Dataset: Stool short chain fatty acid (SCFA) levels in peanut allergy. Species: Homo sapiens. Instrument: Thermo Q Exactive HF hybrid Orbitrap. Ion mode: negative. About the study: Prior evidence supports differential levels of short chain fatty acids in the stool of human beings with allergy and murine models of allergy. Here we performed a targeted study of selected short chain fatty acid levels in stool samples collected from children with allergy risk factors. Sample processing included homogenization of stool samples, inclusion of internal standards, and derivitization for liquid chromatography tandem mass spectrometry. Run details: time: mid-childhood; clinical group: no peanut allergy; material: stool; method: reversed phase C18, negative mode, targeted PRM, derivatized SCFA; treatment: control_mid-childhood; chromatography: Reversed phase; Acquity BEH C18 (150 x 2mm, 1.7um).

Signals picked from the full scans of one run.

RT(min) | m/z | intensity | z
9.85 | 423.1462 | 4.9e3 | -
9.85 | 322.8932 | 4.9e3 | -
9.85 | 377.8439 | 4.8e3 | -
9.86 | 366.8748 | 4.9e3 | -
9.86 | 341.1605 | 7.0e3 | -
9.86 | 274.8857 | 5.8e3 | -
9.86 | 254.1760 | 7.4e3 | -
9.86 | 182.9879 | 5.6e3 | -
9.86 | 267.8870 | 4.9e3 | -
9.87 | 390.1674 | 7.9e3 | -
9.87 | 179.9020 | 5.8e3 | -
9.87 | 218.9339 | 6.0e3 | -
9.87 | 256.8463 | 6.0e3 | -
9.87 | 342.1826 | 5.5e3 | -
9.87 | 166.9258 | 5.4e3 | -
9.87 | 360.8580 | 4.9e3 | -
9.88 | 171.1019 | 6.4e3 | -
9.89 | 174.9139 | 1.1e4 | -
9.89 | 200.9190 | 6.4e3 | -
9.89 | 320.8711 | 6.0e3 | -
9.89 | 309.8701 | 5.2e3 | -
9.89 | 153.9323 | 4.9e3 | -
9.90 | 297.0613 | 1.3e4 | -
9.90 | 219.9497 | 5.6e3 | -
9.90 | 235.8611 | 9.0e3 | -
9.90 | 365.8892 | 6.3e3 | -
9.90 | 243.1236 | 6.1e3 | -
9.90 | 370.9744 | 5.4e3 | -
9.90 | 196.8942 | 5.0e3 | -
9.90 | 482.9986 | 4.9e3 | -
9.90 | 396.1545 | 4.7e3 | -
9.90 | 190.8877 | 4.7e3 | -
9.90 | 404.8434 | 4.6e3 | -
9.90 | 368.9769 | 2.0e4 | -
9.90 | 271.0859 | 1.2e4 | -
9.90 | 184.8950 | 5.4e3 | -
9.90 | 234.9339 | 4.9e3 | -
9.91 | 269.1395 | 8.2e3 | -
9.91 | 263.8894 | 7.2e3 | -
9.91 | 336.8560 | 5.4e3 | -
9.91 | 356.8308 | 5.4e3 | -
9.91 | 230.9086 | 4.8e3 | -
9.92 | 235.9900 | 1.0e4 | -
9.92 | 230.7661 | 6.7e3 | -
9.92 | 232.7638 | 6.2e3 | -
9.92 | 225.9153 | 5.9e3 | -
9.92 | 261.9197 | 5.6e3 | -
9.92 | 186.9137 | 4.8e3 | -
9.92 | 248.9094 | 4.8e3 | -
9.92 | 389.8917 | 4.6e3 | -
9.92 | 252.8833 | 4.6e3 | -
9.92 | 297.2435 | 1.3e4 | -
9.92 | 411.8548 | 6.4e3 | -
9.92 | 288.9005 | 5.8e3 | -
9.92 | 259.9093 | 5.2e3 | -
9.92 | 325.1117 | 4.9e3 | -
9.93 | 463.1389 | 6.0e3 | -
9.93 | 159.9382 | 4.9e3 | -
9.93 | 297.0639 | 1.1e4 | -
9.93 | 171.8311 | 7.7e3 | -
9.93 | 235.8629 | 6.8e3 | -
9.93 | 432.8654 | 6.3e3 | -
9.93 | 253.9035 | 6.1e3 | -
9.94 | 168.8354 | 5.9e3 | -
9.94 | 325.1661 | 1.7e4 | -
9.94 | 369.9057 | 7.0e3 | -
9.94 | 187.9412 | 6.3e3 | -
9.94 | 385.9391 | 5.9e3 | -
9.94 | 417.9251 | 5.6e3 | -
9.94 | 266.9100 | 5.2e3 | -
9.94 | 439.1410 | 8.9e3 | -
9.94 | 342.8729 | 5.5e3 | -
9.94 | 273.9232 | 4.7e3 | -
9.95 | 320.8711 | 5.6e3 | -
9.96 | 381.1921 | 1.2e4 | -
9.96 | 431.2288 | 7.4e3 | -
9.96 | 264.9093 | 4.8e3 | -
9.96 | 379.1763 | 8.6e3 | -
9.96 | 171.8308 | 6.7e3 | -
9.96 | 166.9258 | 5.5e3 | -
9.96 | 273.1708 | 5.1e3 | -
9.97 | 234.1578 | 5.5e3 | -
9.97 | 204.9562 | 5.3e3 | -
9.97 | 312.9354 | 4.6e3 | -
9.97 | 385.1329 | 1.1e4 | -
9.97 | 310.1565 | 7.1e3 | -
9.97 | 385.8801 | 4.7e3 | -
9.97 | 210.9831 | 4.6e3 | -
9.98 | 316.9061 | 4.8e3 | -
9.98 | 222.9107 | 4.6e3 | -
9.98 | 369.8610 | 4.8e3 | -
9.99 | 187.1333 | 5.0e3 | -
9.99 | 392.8698 | 5.8e3 | -
9.99 | 458.8619 | 5.3e3 | -
10.00 | 328.1305 | 9.4e3 | -
10.00 | 339.1272 | 5.8e3 | -
10.00 | 243.9559 | 5.2e3 | -
10.00 | 215.1648 | 5.1e3 | -
10.00 | 336.1759 | 2.0e4 | -
10.00 | 374.1361 | 5.8e3 | -
10.00 | 165.0548 | 5.3e3 | -
10.00 | 322.8932 | 4.8e3 | -
10.01 | 193.9261 | 6.7e3 | -
10.01 | 379.1199 | 7.4e3 | -
10.01 | 331.0798 | 6.9e3 | -
10.01 | 387.1146 | 5.2e3 | -
10.01 | 237.8973 | 5.1e3 | -
10.02 | 345.1555 | 1.9e4 | -
10.02 | 174.9143 | 1.1e4 | -
10.02 | 395.1301 | 6.7e3 | -
10.02 | 192.9450 | 4.9e3 | -
10.02 | 297.0621 | 1.5e4 | -
10.02 | 345.1711 | 1.0e4 | -
10.02 | 242.1760 | 4.8e3 | -
10.03 | 375.1815 | 1.7e4 | -
10.03 | 397.1635 | 9.8e3 | -
10.03 | 319.1139 | 9.0e3 | -
10.03 | 171.8312 | 8.0e3 | -
10.03 | 172.8295 | 5.1e3 | -
10.03 | 369.8609 | 5.0e3 | -
10.03 | 313.1754 | 4.8e3 | -
10.03 | 224.8826 | 4.8e3 | -
10.03 | 366.8748 | 5.4e3 | -
10.03 | 183.0267 | 5.0e3 | -
10.03 | 210.9367 | 4.9e3 | -
10.04 | 383.2079 | 7.1e3 | -
10.04 | 358.8611 | 5.3e3 | -
10.04 | 259.9093 | 4.7e3 | -
10.04 | 255.0332 | 4.6e3 | -
10.04 | 356.8308 | 5.3e3 | -
10.04 | 258.9361 | 5.2e3 | -
10.04 | 294.8854 | 4.6e3 | -
10.05 | 356.9241 | 6.1e3 | -
10.05 | 459.8846 | 5.0e3 | -
10.05 | 355.1951 | 4.7e3 | -
10.05 | 292.9870 | 5.7e3 | -
10.05 | 430.9285 | 5.2e3 | -
10.05 | 159.9382 | 4.9e3 | -
10.06 | 295.8818 | 5.3e3 | -
10.06 | 491.0869 | 5.3e3 | -
10.06 | 180.8123 | 5.1e3 | -
10.06 | 222.9107 | 5.0e3 | -
10.06 | 190.9482 | 2.2e4 | -
10.06 | 381.1147 | 7.3e3 | -
10.06 | 249.9047 | 5.7e3 | -
10.07 | 322.9043 | 4.8e3 | -
10.07 | 154.0136 | 6.9e3 | -
10.07 | 187.8729 | 4.7e3 | -
10.08 | 256.9390 | 6.5e3 | -
10.08 | 182.9879 | 5.9e3 | -
10.08 | 373.1501 | 5.9e3 | -
10.08 | 443.1689 | 5.2e3 | -
10.08 | 287.9056 | 5.0e3 | -
10.08 | 162.9116 | 4.7e3 | -
10.08 | 171.8312 | 8.6e3 | -
10.08 | 377.8438 | 4.7e3 | -
10.08 | 243.1600 | 4.7e3 | -
10.08 | 208.0359 | 4.6e3 | -
10.09 | 256.1018 | 5.9e3 | -
10.09 | 228.9938 | 5.6e3 | -
10.09 | 341.1961 | 4.9e3 | -
10.10 | 192.9450 | 5.7e3 | -
10.11 | 432.8654 | 5.8e3 | -
10.11 | 166.0137 | 5.7e3 | -
10.11 | 342.8730 | 5.7e3 | -
10.11 | 297.0644 | 1.1e4 | -
10.11 | 286.9699 | 6.2e3 | -
10.11 | 264.9094 | 5.6e3 | -
10.11 | 215.9298 | 1.5e4 | -
10.11 | 255.1060 | 7.0e3 | -
10.12 | 217.9278 | 1.5e4 | -
10.12 | 342.8214 | 1.2e4 | -
10.12 | 246.0730 | 7.3e3 | -
10.12 | 266.9100 | 5.6e3 | -
10.12 | 257.1758 | 6.1e3 | -
10.12 | 294.8854 | 5.8e3 | -
10.12 | 397.8260 | 5.5e3 | -
10.12 | 283.1011 | 4.9e3 | -
10.13 | 330.0845 | 2.0e4 | -
10.13 | 338.8258 | 1.4e4 | -
10.13 | 165.0427 | 1.3e4 | -
10.13 | 393.0804 | 6.2e3 | -
10.14 | 341.0949 | 8.6e3 | -
10.14 | 244.1541 | 5.1e3 | -
10.14 | 227.0419 | 1.5e4 | -
10.14 | 237.9242 | 5.1e3 | -
10.14 | 322.8931 | 4.7e3 | -
10.15 | 343.1221 | 2.2e4 | 1
10.15 | 313.1754 | 6.1e3 | -
10.15 | 156.8944 | 6.0e3 | -
10.15 | 309.8700 | 4.7e3 | -
10.15 | 423.1462 | 1.7e4 | -
10.15 | 299.1864 | 8.7e3 | -
10.15 | 356.9241 | 6.4e3 | -
10.15 | 215.0921 | 6.4e3 | -
10.15 | 190.8878 | 5.7e3 | -
10.15 | 218.9340 | 5.7e3 | -
10.15 | 336.8560 | 5.6e3 | -
10.15 | 286.9699 | 5.3e3 | -
10.16 | 300.0328 | 1.5e4 | -
10.16 | 398.9210 | 9.6e3 | -
10.16 | 339.1449 | 9.1e3 | -
10.16 | 322.0148 | 9.0e3 | -
10.16 | 468.8969 | 6.3e3 | -
10.16 | 459.8534 | 6.2e3 | -
10.16 | 396.1545 | 5.8e3 | -
10.16 | 286.9122 | 4.8e3 | -
10.16 | 491.0869 | 4.7e3 | -
10.16 | 363.9815 | 1.4e4 | -
10.16 | 265.0530 | 1.3e4 | -
10.16 | 371.1899 | 1.1e4 | -
10.16 | 222.8855 | 6.9e3 | -
10.16 | 463.1389 | 6.7e3 | -
10.16 | 445.0839 | 6.2e3 | -
10.16 | 230.9086 | 5.3e3 | -
10.16 | 274.8857 | 4.7e3 | -
10.17 | 409.9870 | 1.3e4 | -
10.17 | 309.1707 | 1.2e4 | -
10.17 | 461.8511 | 1.2e4 | -
10.17 | 269.1395 | 9.8e3 | -
10.17 | 396.9234 | 9.2e3 | -
10.17 | 400.0311 | 7.7e3 | -
10.17 | 463.8483 | 6.5e3 | -
10.17 | 311.8336 | 5.7e3 | -
10.17 | 417.1122 | 5.3e3 | -
10.17 | 248.9093 | 4.9e3 | -
10.17 | 297.0605 | 1.7e4 | -
10.17 | 257.1395 | 7.3e3 | -
10.17 | 342.8728 | 5.5e3 | -
10.17 | 387.1146 | 5.0e3 | -
10.18 | 339.1272 | 1.8e4 | -
10.18 | 317.8922 | 6.5e3 | -
10.18 | 320.8709 | 5.2e3 | -
10.18 | 243.1236 | 6.4e3 | -
10.18 | 488.8289 | 5.7e3 | -
10.18 | 265.0307 | 5.1e3 | -
10.18 | 215.0920 | 4.9e3 | -
10.19 | 411.8549 | 6.1e3 | -
10.19 | 292.9870 | 6.0e3 | -
10.19 | 288.9005 | 5.5e3 | -
10.19 | 289.0905 | 1.6e4 | -
10.19 | 458.8618 | 4.6e3 | -
10.19 | 190.9482 | 9.8e3 | -
10.19 | 393.1534 | 9.3e3 | -
10.19 | 315.8333 | 5.2e3 | -
10.19 | 366.8748 | 5.0e3 | -
10.20 | 234.1578 | 5.2e3 | -
10.20 | 282.9535 | 4.9e3 | -
10.20 | 165.0548 | 1.5e4 | -
10.20 | 169.0861 | 7.7e3 | -
10.20 | 415.1354 | 6.3e3 | -
10.20 | 369.8608 | 5.9e3 | -
10.20 | 360.8579 | 5.6e3 | -
10.20 | 266.9100 | 5.2e3 | -
10.20 | 203.0558 | 4.9e3 | -
10.21 | 301.0576 | 9.2e3 | -
10.21 | 411.8938 | 5.8e3 | -
10.21 | 236.1038 | 5.6e3 | -
10.21 | 392.8699 | 5.4e3 | -
10.21 | 168.8354 | 5.4e3 | -
10.21 | 245.1393 | 5.1e3 | -
10.21 | 347.1477 | 9.3e3 | -
10.21 | 154.0136 | 6.6e3 | -
10.21 | 449.1232 | 5.3e3 | -
10.21 | 345.8642 | 5.0e3 | -
10.22 | 353.2007 | 1.3e4 | -
10.22 | 292.8707 | 4.6e3 | -
10.22 | 382.8615 | 6.3e3 | -
10.22 | 314.1680 | 4.6e3 | -
10.23 | 430.9284 | 5.0e3 | -
10.23 | 215.1648 | 7.9e3 | -
10.23 | 174.9976 | 6.6e3 | -
10.23 | 256.1917 | 6.5e3 | -
10.23 | 337.8891 | 5.4e3 | -
10.23 | 428.1144 | 5.2e3 | -
10.23 | 255.0331 | 5.0e3 | -
10.23 | 432.8653 | 4.8e3 | -
10.23 | 286.9699 | 4.6e3 | -
10.23 | 322.1410 | 9.3e3 | -
10.23 | 248.9093 | 5.2e3 | -
10.23 | 459.8845 | 4.9e3 | -
10.24 | 387.8758 | 7.2e3 | -
10.24 | 463.1387 | 6.3e3 | -
10.24 | 397.8259 | 5.4e3 | -
10.24 | 411.8937 | 5.2e3 | -
10.24 | 219.9497 | 5.1e3 | -
10.24 | 182.9878 | 5.9e3 | -
10.24 | 218.9340 | 5.5e3 | -
10.24 | 369.1273 | 5.0e3 | -
10.24 | 468.8967 | 5.0e3 | -
10.25 | 297.0610 | 1.9e4 | -
10.25 | 174.9138 | 1.2e4 | -
10.25 | 235.8609 | 8.9e3 | -
10.25 | 180.9291 | 7.1e3 | -
10.25 | 311.8335 | 6.4e3 | -
10.25 | 355.1951 | 5.5e3 | -
10.25 | 184.8954 | 5.4e3 | -
10.25 | 179.9020 | 5.3e3 | -
10.25 | 273.9233 | 5.0e3 | -
10.25 | 186.9136 | 4.8e3 | -
10.25 | 269.0529 | 1.3e4 | -
10.25 | 294.8853 | 6.2e3 | -
10.26 | 331.1915 | 1.9e4 | -
10.26 | 297.2462 | 1.6e4 | -
10.26 | 271.1915 | 8.6e3 | -
10.26 | 205.0865 | 8.1e3 | -
10.26 | 171.8311 | 7.0e3 | -
10.26 | 249.9047 | 5.6e3 | -
10.26 | 228.9938 | 5.5e3 | -
10.26 | 356.8308 | 5.1e3 | -
10.26 | 224.8826 | 5.1e3 | -
10.27 | 299.1322 | 1.6e4 | -
10.27 | 222.9107 | 4.7e3 | -
10.27 | 395.1301 | 6.3e3 | -
10.27 | 287.9056 | 5.1e3 | -
10.28 | 274.8857 | 5.6e3 | -
10.28 | 161.0347 | 1.4e4 | -
10.28 | 420.1569 | 8.3e3 | -
10.29 | 449.1230 | 8.1e3 | -
10.29 | 444.8912 | 7.5e3 | -
10.29 | 287.1865 | 7.1e3 | -
10.29 | 168.9481 | 4.7e3 | -
10.29 | 285.0802 | 4.9e3 | -
10.30 | 193.9261 | 6.0e3 | -
10.30 | 217.9624 | 1.3e4 | -
10.30 | 277.9064 | 6.0e3 | -
10.30 | 171.0267 | 5.5e3 | -
10.30 | 166.0500 | 2.2e4 | -
10.30 | 187.1332 | 1.0e4 | -
10.30 | 200.9190 | 5.7e3 | -
10.30 | 385.8799 | 4.8e3 | -
10.30 | 227.1285 | 4.7e3 | -
10.31 | 219.9496 | 7.0e3 | -
10.31 | 248.0798 | 5.2e3 | -
10.31 | 459.8846 | 4.9e3 | -
10.31 | 432.8653 | 4.7e3 | -
10.31 | 411.1337 | 4.6e3 | -
10.31 | 318.9520 | 5.8e3 | -
10.31 | 237.9242 | 5.8e3 | -
10.31 | 327.8593 | 5.4e3 | -
10.31 | 322.9043 | 5.4e3 | -
10.31 | 334.1388 | 4.9e3 | -
10.31 | 320.8709 | 4.6e3 | -
10.32 | 341.1605 | 9.2e3 | -
10.32 | 171.1018 | 5.6e3 | -
10.32 | 449.1501 | 1.5e4 | -
10.32 | 285.1708 | 1.1e4 | -
10.32 | 154.9895 | 6.5e3 | -
10.32 | 288.9005 | 5.6e3 | -
10.32 | 361.2023 | 5.6e3 | -
10.32 | 248.9093 | 5.2e3 | -
10.33 | 318.0923 | 1.2e4 | -
10.33 | 455.1425 | 6.1e3 | -
10.33 | 356.9241 | 5.5e3 | -
10.33 | 337.8890 | 5.3e3 | -
10.33 | 323.1500 | 5.2e3 | -
10.33 | 264.9092 | 5.0e3 | -
10.33 | 237.8973 | 4.9e3 | -
10.33 | 308.1252 | 8.8e3 | -
10.33 | 171.8310 | 8.3e3 | -
10.33 | 288.9534 | 7.0e3 | -
10.34 | 276.0990 | 7.3e3 | -
10.34 | 299.0203 | 5.3e3 | -
10.34 | 235.9897 | 8.9e3 | -
10.34 | 275.9060 | 6.1e3 | -
10.34 | 430.9284 | 5.7e3 | -
10.34 | 207.0506 | 4.8e3 | -
10.35 | 323.1151 | 9.1e3 | -
10.35 | 213.0223 | 7.5e3 | -
10.35 | 359.1710 | 6.1e3 | -
10.35 | 219.8450 | 5.2e3 | -
10.35 | 358.1777 | 7.6e3 | -
10.36 | 281.1370 | 8.7e3 | -
10.36 | 411.1335 | 4.9e3 | -
10.37 | 357.1555 | 1.6e4 | -
10.37 | 283.1009 | 1.5e4 | -
10.37 | 387.1346 | 1.4e4 | -
10.37 | 269.1394 | 9.8e3 | -
10.37 | 414.1537 | 7.6e3 | -
10.37 | 252.8833 | 5.4e3 | -
10.37 | 166.0136 | 5.1e3 | -
10.37 | 488.8286 | 5.0e3 | -
10.37 | 356.8307 | 5.0e3 | -
10.37 | 259.1551 | 4.7e3 | -
10.37 | 389.1318 | 7.4e3 | -
10.37 | 159.9382 | 6.4e3 | -
10.37 | 154.0136 | 5.9e3 | -
10.37 | 425.1255 | 5.8e3 | -
10.37 | 230.9086 | 5.4e3 | -
10.38 | 425.1638 | 1.6e4 | -
10.38 | 455.1222 | 9.8e3 | -
10.38 | 253.1444 | 5.1e3 | -
10.38 | 477.1066 | 4.6e3 | -
10.38 | 190.8877 | 4.6e3 | -
10.38 | 315.1601 | 1.3e4 | -
10.38 | 171.8311 | 9.4e3 | -
10.38 | 168.8354 | 6.9e3 | -
10.38 | 458.8617 | 5.8e3 | -
10.38 | 193.9260 | 5.3e3 | -
10.39 | 401.1228 | 6.7e3 | -
